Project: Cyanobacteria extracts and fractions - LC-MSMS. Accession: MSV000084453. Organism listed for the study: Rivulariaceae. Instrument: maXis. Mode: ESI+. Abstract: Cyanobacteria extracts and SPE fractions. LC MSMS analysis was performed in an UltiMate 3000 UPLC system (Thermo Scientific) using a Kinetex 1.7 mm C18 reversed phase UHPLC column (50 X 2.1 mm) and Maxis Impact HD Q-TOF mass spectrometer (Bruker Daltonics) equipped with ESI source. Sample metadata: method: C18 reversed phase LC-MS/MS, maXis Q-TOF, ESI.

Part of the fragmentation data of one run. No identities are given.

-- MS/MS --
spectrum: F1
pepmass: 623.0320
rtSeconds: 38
(331.945 10)
(393.963 19)
(413.970 11)
(415.966 10)
(455.982 16)
(475.990 17)
(477.985 34)
(540.004 87)
(558.015 28)
(623.032 100)

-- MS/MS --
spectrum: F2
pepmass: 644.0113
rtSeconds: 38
(304.898 6)
(325.164 10)
(327.178 6)
(329.164 7)
(394.960 7)
(517.994 8)
(602.023 31)
(603.033 8)
(637.959 6)
(644.010 100)

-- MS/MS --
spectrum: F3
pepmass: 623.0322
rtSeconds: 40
(331.944 10)
(393.964 19)
(413.970 11)
(415.966 11)
(455.982 16)
(475.989 17)
(477.986 30)
(540.004 86)
(558.015 26)
(623.031 100)

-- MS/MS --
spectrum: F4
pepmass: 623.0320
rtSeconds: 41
(331.944 9)
(393.963 15)
(413.971 11)
(415.967 11)
(455.983 17)
(475.989 20)
(477.986 31)
(540.004 83)
(558.015 25)
(623.032 100)

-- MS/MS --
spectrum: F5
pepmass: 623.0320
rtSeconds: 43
(331.944 12)
(393.964 21)
(413.970 14)
(415.965 12)
(455.982 18)
(475.990 20)
(477.985 36)
(540.004 91)
(558.015 27)
(623.032 100)

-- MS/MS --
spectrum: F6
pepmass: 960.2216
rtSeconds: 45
(158.940 5)
(339.183 66)
(340.187 14)
(341.200 35)
(342.206 8)
(343.210 7)
(357.194 17)
(622.028 7)
(644.010 100)
(645.020 11)

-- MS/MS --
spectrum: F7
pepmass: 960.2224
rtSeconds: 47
(337.165 6)
(339.182 77)
(340.188 16)
(341.199 30)
(342.199 12)
(343.216 9)
(357.192 7)
(358.197 6)
(644.010 100)
(645.017 13)

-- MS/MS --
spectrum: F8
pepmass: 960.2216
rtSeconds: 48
(339.185 77)
(340.190 13)
(341.199 31)
(342.203 9)
(343.213 5)
(357.195 8)
(622.027 4)
(644.011 100)
(645.019 21)
(646.013 4)

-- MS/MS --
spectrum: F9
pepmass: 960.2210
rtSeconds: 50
(158.947 3)
(339.184 52)
(340.184 15)
(341.197 24)
(342.206 11)
(343.211 6)
(357.196 10)
(622.031 5)
(644.011 100)
(645.015 12)

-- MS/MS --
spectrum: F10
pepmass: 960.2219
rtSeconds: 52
(339.184 62)
(340.189 16)
(341.197 39)
(342.204 11)
(343.218 8)
(357.199 11)
(622.030 5)
(644.012 100)
(645.009 9)
(783.205 3)

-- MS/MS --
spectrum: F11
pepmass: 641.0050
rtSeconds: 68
(82.043 11)
(288.911 16)
(296.913 14)
(325.205 18)
(486.830 12)
(602.023 100)
(603.027 14)
(622.028 14)
(640.996 15)

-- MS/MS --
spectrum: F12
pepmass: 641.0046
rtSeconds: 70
(316.883 15)
(325.203 12)
(466.795 10)
(602.029 100)
(603.022 33)
(622.039 15)
(640.997 12)

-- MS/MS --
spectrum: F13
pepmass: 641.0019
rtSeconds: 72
(288.900 11)
(325.205 17)
(456.900 12)
(518.002 15)
(562.004 13)
(602.027 100)
(604.026 12)
(622.023 25)

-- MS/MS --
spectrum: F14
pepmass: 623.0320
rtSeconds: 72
(393.964 20)
(413.972 12)
(415.966 12)
(455.982 16)
(475.989 18)
(477.985 34)
(540.004 83)
(541.006 10)
(558.015 30)
(623.032 100)

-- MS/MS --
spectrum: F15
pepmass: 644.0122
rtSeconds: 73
(327.223 6)
(582.011 6)
(602.021 31)
(644.011 100)

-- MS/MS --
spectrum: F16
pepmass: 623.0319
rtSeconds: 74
(393.964 19)
(413.971 13)
(415.966 11)
(455.983 17)
(475.989 18)
(477.985 34)
(540.005 88)
(541.007 11)
(558.016 29)
(623.033 100)

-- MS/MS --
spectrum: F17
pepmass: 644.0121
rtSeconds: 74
(266.909 4)
(288.917 4)
(495.264 4)
(582.006 4)
(602.031 18)
(622.024 6)
(644.011 100)

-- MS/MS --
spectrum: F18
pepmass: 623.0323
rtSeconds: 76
(393.963 20)
(413.971 13)
(415.965 10)
(455.984 16)
(475.990 20)
(477.985 33)
(540.004 86)
(541.008 11)
(558.015 30)
(623.032 100)

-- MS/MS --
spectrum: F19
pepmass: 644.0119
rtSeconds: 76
(140.053 5)
(372.892 5)
(395.789 5)
(562.007 6)
(582.008 5)
(602.020 27)
(603.025 5)
(622.030 7)
(644.011 100)

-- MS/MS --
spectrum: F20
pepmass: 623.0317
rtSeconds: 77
(331.943 10)
(393.963 19)
(413.972 10)
(415.966 11)
(455.982 16)
(475.990 17)
(477.985 29)
(540.004 82)
(558.015 26)
(623.031 100)

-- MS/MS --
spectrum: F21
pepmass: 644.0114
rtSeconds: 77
(289.937 6)
(325.212 8)
(384.883 6)
(502.787 6)
(539.998 6)
(602.021 52)
(622.035 6)
(644.008 100)

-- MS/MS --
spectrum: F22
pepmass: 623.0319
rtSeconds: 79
(393.963 19)
(413.970 11)
(415.966 12)
(455.983 17)
(475.989 19)
(477.985 33)
(540.004 86)
(541.008 11)
(558.015 28)
(623.032 100)

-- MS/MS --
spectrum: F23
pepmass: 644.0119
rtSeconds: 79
(158.945 6)
(325.205 8)
(327.219 10)
(542.003 5)
(602.021 35)
(622.029 6)
(637.990 7)
(644.010 100)

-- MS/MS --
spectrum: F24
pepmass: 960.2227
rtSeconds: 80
(158.942 5)
(339.184 72)
(340.185 23)
(341.199 39)
(342.203 5)
(357.193 19)
(622.029 8)
(644.012 100)
(645.016 16)
(646.023 4)

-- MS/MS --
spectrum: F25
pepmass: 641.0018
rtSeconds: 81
(277.153 17)
(288.919 10)
(325.208 18)
(327.187 11)
(327.217 16)
(335.924 10)
(584.852 11)
(602.023 100)
(603.019 24)
(622.021 14)

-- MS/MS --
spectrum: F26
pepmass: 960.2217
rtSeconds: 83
(299.050 4)
(339.182 75)
(340.190 14)
(341.198 32)
(342.210 10)
(343.219 4)
(357.196 13)
(622.033 4)
(644.011 100)
(645.011 17)

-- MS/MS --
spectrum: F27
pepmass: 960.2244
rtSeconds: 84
(158.942 3)
(339.184 63)
(340.188 10)
(341.198 38)
(343.222 5)
(357.198 12)
(622.036 5)
(644.011 100)
(645.017 10)

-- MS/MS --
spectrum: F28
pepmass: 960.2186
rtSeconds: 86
(339.183 58)
(340.189 11)
(341.198 35)
(342.200 6)
(343.209 9)
(357.195 12)
(622.031 4)
(644.009 100)
(645.019 13)
(646.012 5)

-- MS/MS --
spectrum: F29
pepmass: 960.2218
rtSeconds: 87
(339.184 62)
(340.188 22)
(341.199 37)
(343.210 6)
(357.196 10)
(358.196 5)
(622.032 6)
(644.010 100)
(645.011 14)
(678.808 3)

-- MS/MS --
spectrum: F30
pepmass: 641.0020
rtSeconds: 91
(152.927 13)
(325.205 15)
(434.820 10)
(540.001 10)
(578.075 9)
(602.018 100)
(603.026 22)
(622.030 11)
(640.996 16)

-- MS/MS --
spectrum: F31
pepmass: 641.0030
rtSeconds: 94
(325.200 19)
(327.219 14)
(337.095 14)
(424.879 14)
(518.001 12)
(582.021 11)
(602.022 100)
(603.026 36)
(622.030 28)
(640.996 19)

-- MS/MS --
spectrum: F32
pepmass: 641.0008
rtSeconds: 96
(325.204 8)
(582.029 8)
(602.022 100)
(603.024 15)
(622.035 12)
(641.002 13)

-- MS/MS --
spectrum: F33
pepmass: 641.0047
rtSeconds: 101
(325.196 11)
(327.225 8)
(531.811 8)
(602.018 100)
(603.028 12)
(622.020 12)
(641.003 12)

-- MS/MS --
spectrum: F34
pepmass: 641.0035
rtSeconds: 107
(163.957 17)
(325.216 19)
(497.858 16)
(517.998 29)
(602.017 100)
(603.035 29)
(622.045 16)
(640.997 42)

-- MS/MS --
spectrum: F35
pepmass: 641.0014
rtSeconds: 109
(323.189 17)
(325.199 39)
(330.906 19)
(466.827 20)
(466.869 16)
(540.011 18)
(602.021 100)
(603.028 30)
(639.138 18)

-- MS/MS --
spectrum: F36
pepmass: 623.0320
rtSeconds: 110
(393.964 19)
(413.970 11)
(415.966 11)
(455.984 15)
(475.990 16)
(477.985 31)
(540.004 81)
(541.007 10)
(558.015 26)
(623.032 100)

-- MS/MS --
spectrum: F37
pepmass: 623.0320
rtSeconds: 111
(331.944 10)
(393.963 20)
(413.969 12)
(415.967 11)
(455.985 16)
(475.990 19)
(477.986 32)
(540.004 87)
(558.015 27)
(623.032 100)

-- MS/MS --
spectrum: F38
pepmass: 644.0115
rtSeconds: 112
(333.849 6)
(412.900 8)
(582.010 7)
(602.027 45)
(644.008 100)

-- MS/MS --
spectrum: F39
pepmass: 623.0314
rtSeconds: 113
(393.963 20)
(413.971 12)
(415.966 12)
(455.982 15)
(475.989 18)
(477.985 31)
(540.004 82)
(541.006 9)
(558.015 27)
(623.032 100)

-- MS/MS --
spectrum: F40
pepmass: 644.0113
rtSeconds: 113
(186.946 6)
(262.914 5)
(325.202 8)
(329.165 8)
(394.961 5)
(602.022 40)
(603.026 7)
(644.012 100)

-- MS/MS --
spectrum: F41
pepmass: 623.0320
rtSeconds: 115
(331.944 9)
(393.964 17)
(413.970 13)
(415.967 12)
(455.983 16)
(475.990 18)
(477.985 31)
(540.004 80)
(558.015 26)
(623.032 100)

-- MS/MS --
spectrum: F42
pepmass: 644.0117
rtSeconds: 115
(215.903 5)
(285.924 6)
(325.206 9)
(456.983 5)
(582.006 8)
(602.022 42)
(622.033 5)
(637.962 6)
(644.014 100)

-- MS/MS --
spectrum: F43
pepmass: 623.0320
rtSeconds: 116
(331.943 9)
(393.964 19)
(413.971 12)
(415.967 11)
(455.982 16)
(475.990 17)
(477.986 33)
(540.004 82)
(558.015 28)
(623.032 100)

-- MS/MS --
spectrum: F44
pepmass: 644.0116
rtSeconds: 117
(327.162 5)
(393.975 5)
(457.994 5)
(538.001 5)
(602.028 50)
(603.025 13)
(619.958 7)
(622.032 12)
(644.011 100)

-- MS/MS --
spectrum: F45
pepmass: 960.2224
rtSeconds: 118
(158.945 4)
(339.182 65)
(340.184 19)
(341.198 35)
(342.201 5)
(343.210 5)
(357.195 19)
(358.205 5)
(644.011 100)
(645.018 21)

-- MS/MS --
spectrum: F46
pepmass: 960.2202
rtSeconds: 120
(339.184 84)
(340.187 22)
(341.198 53)
(342.205 9)
(343.218 5)
(357.196 15)
(622.035 6)
(644.010 100)
(645.018 18)
(646.009 6)

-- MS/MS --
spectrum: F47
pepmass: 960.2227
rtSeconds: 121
(100.975 4)
(158.945 4)
(339.184 69)
(339.287 4)
(340.187 17)
(341.199 46)
(343.209 5)
(357.196 10)
(644.012 100)
(645.012 10)

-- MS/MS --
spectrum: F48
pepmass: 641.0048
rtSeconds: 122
(158.944 12)
(327.224 18)
(571.464 10)
(582.018 13)
(602.022 100)
(622.029 18)
(641.004 16)

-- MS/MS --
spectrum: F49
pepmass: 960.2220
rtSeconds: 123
(339.183 66)
(339.276 3)
(340.191 10)
(341.196 31)
(342.204 10)
(343.211 6)
(357.191 8)
(622.035 6)
(644.011 100)
(645.011 16)

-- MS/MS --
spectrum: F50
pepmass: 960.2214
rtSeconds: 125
(339.181 62)
(340.190 9)
(341.199 24)
(342.203 14)
(357.193 9)
(358.198 5)
(644.010 100)
(645.010 14)
(646.013 3)
(700.252 3)

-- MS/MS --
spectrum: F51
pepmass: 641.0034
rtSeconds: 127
(226.936 14)
(325.205 21)
(327.185 13)
(327.221 13)
(341.194 11)
(517.815 10)
(602.021 100)
(603.020 13)
(641.002 12)

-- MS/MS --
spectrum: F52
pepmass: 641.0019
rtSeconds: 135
(323.184 27)
(486.835 23)
(533.589 21)
(602.023 100)

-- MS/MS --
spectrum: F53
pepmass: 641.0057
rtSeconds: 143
(341.196 29)
(544.769 31)
(602.011 100)
(622.039 25)

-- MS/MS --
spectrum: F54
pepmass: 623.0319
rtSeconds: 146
(331.944 10)
(393.963 20)
(413.971 12)
(415.966 13)
(455.983 17)
(475.990 19)
(477.985 35)
(540.004 88)
(558.014 30)
(623.032 100)

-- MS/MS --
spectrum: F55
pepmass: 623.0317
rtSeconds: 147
(331.943 10)
(393.963 17)
(413.971 12)
(415.967 11)
(455.982 16)
(475.990 19)
(477.985 30)
(540.004 80)
(558.015 26)
(623.031 100)

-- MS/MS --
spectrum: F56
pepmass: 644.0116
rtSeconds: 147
(361.227 6)
(436.241 7)
(446.852 5)
(518.007 7)
(602.023 32)
(603.019 11)
(619.954 5)
(622.031 8)
(637.973 10)
(644.008 100)

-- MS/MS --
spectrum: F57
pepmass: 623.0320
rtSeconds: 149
(331.943 11)
(393.964 20)
(413.971 13)
(415.966 11)
(455.982 16)
(475.990 18)
(477.985 33)
(540.004 83)
(558.015 29)
(623.032 100)

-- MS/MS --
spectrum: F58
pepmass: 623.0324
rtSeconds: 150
(393.964 20)
(413.972 11)
(415.967 12)
(455.982 17)
(475.990 19)
(477.985 34)
(540.004 84)
(541.007 11)
(558.014 29)
(623.032 100)

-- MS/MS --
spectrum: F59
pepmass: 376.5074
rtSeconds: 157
(97.038 9)
(105.042 15)
(112.965 6)
(123.056 11)
(146.095 100)
(149.037 7)
(159.058 7)
(165.073 9)
(231.117 6)
(339.184 6)

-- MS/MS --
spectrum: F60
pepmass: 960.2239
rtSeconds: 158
(225.026 4)
(337.167 5)
(339.183 75)
(340.189 14)
(341.199 41)
(343.216 5)
(357.195 14)
(358.194 4)
(644.011 100)
(645.015 14)
